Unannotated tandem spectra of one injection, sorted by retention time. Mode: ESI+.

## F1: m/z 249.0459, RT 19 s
- 119.019 = 13
- 129.003 = 56
- 134.033 = 12
- 143.019 = 56
- 147.014 = 100
- 148.015 = 9
- 155.019 = 8
- 159.014 = 11
- 161.030 = 34
- 177.025 = 9
- 189.024 = 88
- 207.035 = 9
- 230.139 = 11
- 249.046 = 22

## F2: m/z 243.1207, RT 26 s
- 84.081 = 7
- 105.106 = 4
- 110.060 = 5
- 220.057 = 5
- 225.109 = 6
- 243.120 = 100

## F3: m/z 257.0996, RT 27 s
- 73.068 = 11
- 84.081 = 18
- 102.098 = 12
- 139.025 = 11
- 140.068 = 51
- 193.888 = 16
- 257.100 = 100

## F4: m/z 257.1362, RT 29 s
- 70.066 = 4
- 140.068 = 30
- 208.232 = 5
- 245.911 = 7
- 257.136 = 100

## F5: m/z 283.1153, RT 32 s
- 53.018 = 5
- 81.033 = 6
- 104.982 = 6
- 136.062 = 18
- 196.216 = 6
- 283.116 = 100

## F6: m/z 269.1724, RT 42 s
- 91.063 = 6
- 164.108 = 7
- 269.172 = 100

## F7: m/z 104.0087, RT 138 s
- 58.066 = 4
- 60.987 = 7
- 78.997 = 16
- 97.008 = 100
- 99.003 = 10

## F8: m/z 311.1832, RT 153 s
- 107.049 = 3
- 224.999 = 3
- 283.059 = 3
- 311.183 = 100

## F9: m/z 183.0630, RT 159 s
- 56.965 = 52
- 70.048 = 25
- 95.049 = 44
- 99.044 = 42
- 113.964 = 100
- 123.081 = 42
- 156.138 = 56
- 161.012 = 89
- 176.982 = 43
- 183.066 = 45

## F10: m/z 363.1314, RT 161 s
- 184.921 = 5
- 363.133 = 100

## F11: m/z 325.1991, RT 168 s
- 62.953 = 4
- 164.070 = 31
- 182.081 = 19
- 325.199 = 100

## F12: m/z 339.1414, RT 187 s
- 55.906 = 8
- 70.947 = 11
- 109.901 = 12
- 188.835 = 13
- 289.154 = 17
- 339.145 = 100

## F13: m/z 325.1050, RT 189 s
- 260.226 = 18
- 325.104 = 100

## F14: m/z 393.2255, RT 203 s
- 100.012 = 5
- 137.854 = 5
- 152.080 = 6
- 214.919 = 6
- 343.730 = 6
- 375.029 = 7
- 375.217 = 14
- 393.229 = 100

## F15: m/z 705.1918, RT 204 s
- 90.094 = 6
- 91.107 = 6
- 133.951 = 7
- 143.091 = 7
- 246.727 = 6
- 331.092 = 19
- 375.082 = 100
- 376.085 = 20

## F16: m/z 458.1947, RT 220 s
- 52.958 = 4
- 64.891 = 5
- 103.922 = 4
- 107.049 = 7
- 120.075 = 5
- 192.231 = 5
- 229.085 = 10
- 458.194 = 100

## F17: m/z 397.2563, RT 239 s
- 50.060 = 4
- 140.183 = 5
- 175.124 = 4
- 189.966 = 5
- 209.080 = 7
- 397.256 = 100

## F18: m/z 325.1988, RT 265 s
- 81.070 = 10
- 97.065 = 7
- 325.198 = 100

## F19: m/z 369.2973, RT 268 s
- 52.973 = 6
- 54.014 = 5
- 107.085 = 7
- 209.079 = 9
- 276.348 = 7
- 369.299 = 100

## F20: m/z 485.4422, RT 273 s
- 72.081 = 16
- 81.070 = 7
- 114.103 = 6
- 132.825 = 7
- 138.063 = 6
- 321.205 = 6
- 362.344 = 6
- 414.690 = 7
- 485.444 = 100

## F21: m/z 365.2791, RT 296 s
- 77.952 = 5
- 126.053 = 28
- 220.140 = 5
- 240.233 = 22
- 262.215 = 26
- 307.272 = 40
- 365.274 = 100

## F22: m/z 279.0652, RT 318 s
- 67.055 = 5
- 69.070 = 4
- 80.948 = 10
- 81.070 = 9
- 95.086 = 14
- 109.101 = 11
- 121.101 = 6
- 123.117 = 5
- 126.017 = 6
- 135.116 = 4
- 149.023 = 7
- 251.070 = 5
- 261.055 = 11
- 279.066 = 100

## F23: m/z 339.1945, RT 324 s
- 108.891 = 7
- 209.078 = 20
- 286.215 = 7
- 339.193 = 100

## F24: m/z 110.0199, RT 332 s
- 67.055 = 4
- 77.999 = 10
- 86.006 = 4
- 87.004 = 100
- 88.004 = 4
- 96.009 = 12

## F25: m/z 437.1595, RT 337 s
- 64.963 = 4
- 162.980 = 5
- 239.072 = 5
- 263.070 = 84
- 264.077 = 15
- 296.208 = 5
- 298.676 = 5
- 312.298 = 5
- 316.744 = 5
- 317.119 = 39
- 335.130 = 8
- 377.139 = 100
- 378.143 = 12
- 383.929 = 5

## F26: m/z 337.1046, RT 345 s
- 150.171 = 3
- 196.887 = 3
- 314.694 = 4
- 337.105 = 100

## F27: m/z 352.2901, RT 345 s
- 54.961 = 6
- 154.148 = 7
- 257.291 = 9
- 352.291 = 100

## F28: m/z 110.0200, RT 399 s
- 67.055 = 8
- 72.937 = 3
- 77.999 = 8
- 81.070 = 4
- 86.007 = 3
- 87.004 = 100
- 88.004 = 4
- 96.009 = 9
- 97.009 = 3

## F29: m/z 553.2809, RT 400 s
- 67.005 = 7
- 74.929 = 5
- 518.869 = 7
- 523.269 = 15
- 553.283 = 100

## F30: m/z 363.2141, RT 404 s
- 90.859 = 5
- 90.977 = 11
- 99.013 = 5
- 158.964 = 6
- 363.214 = 100

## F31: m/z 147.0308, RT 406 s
- 64.928 = 3
- 97.008 = 5
- 119.086 = 3
- 122.019 = 5
- 123.964 = 15
- 124.015 = 100
- 142.026 = 14
- 147.031 = 3

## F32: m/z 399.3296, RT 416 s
- 57.070 = 37
- 64.978 = 89
- 93.070 = 39
- 95.086 = 80
- 97.064 = 34
- 121.101 = 50
- 123.041 = 35
- 135.117 = 100
- 140.069 = 34
- 147.117 = 46
- 149.134 = 36
- 191.180 = 84
- 194.936 = 66
- 209.154 = 41

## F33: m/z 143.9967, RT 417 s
- 56.965 = 11
- 62.929 = 8
- 70.013 = 9
- 79.018 = 100
- 84.960 = 42
- 88.023 = 57
- 97.008 = 6
- 102.970 = 10
- 103.955 = 4
- 120.024 = 5
- 120.965 = 10
- 120.981 = 4
- 121.966 = 61
- 122.019 = 54

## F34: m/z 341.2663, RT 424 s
- 51.902 = 4
- 71.978 = 6
- 75.880 = 4
- 152.009 = 5
- 270.793 = 5
- 341.267 = 100

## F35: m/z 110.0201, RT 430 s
- 67.055 = 6
- 77.999 = 9
- 81.070 = 4
- 86.006 = 3
- 87.004 = 100
- 88.004 = 7
- 96.009 = 11
- 97.010 = 5

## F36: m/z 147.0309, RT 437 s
- 56.965 = 4
- 64.928 = 8
- 105.070 = 3
- 105.954 = 5
- 119.086 = 8
- 123.964 = 62
- 124.015 = 100
- 142.026 = 14
- 147.031 = 3

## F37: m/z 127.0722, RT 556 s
- 55.941 = 3
- 73.978 = 3
- 75.053 = 4
- 81.070 = 8
- 85.051 = 15
- 95.980 = 4
- 107.998 = 4
- 116.972 = 4
- 118.967 = 5
- 127.073 = 100

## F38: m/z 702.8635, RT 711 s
- 90.865 = 5
- 90.977 = 56
- 158.964 = 61
- 163.890 = 5
- 181.812 = 5
- 226.952 = 100
- 294.940 = 9
- 362.927 = 20
- 430.913 = 6
- 465.463 = 6
- 483.451 = 6
- 560.502 = 6

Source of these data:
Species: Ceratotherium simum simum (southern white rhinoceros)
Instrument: Q Exactive
Material: feces
Health: healthy
Sex: male
Extract: methanol-water (1:1)
Method: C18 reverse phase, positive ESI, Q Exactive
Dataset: SD Zoo - Rhino fecal samples 2019
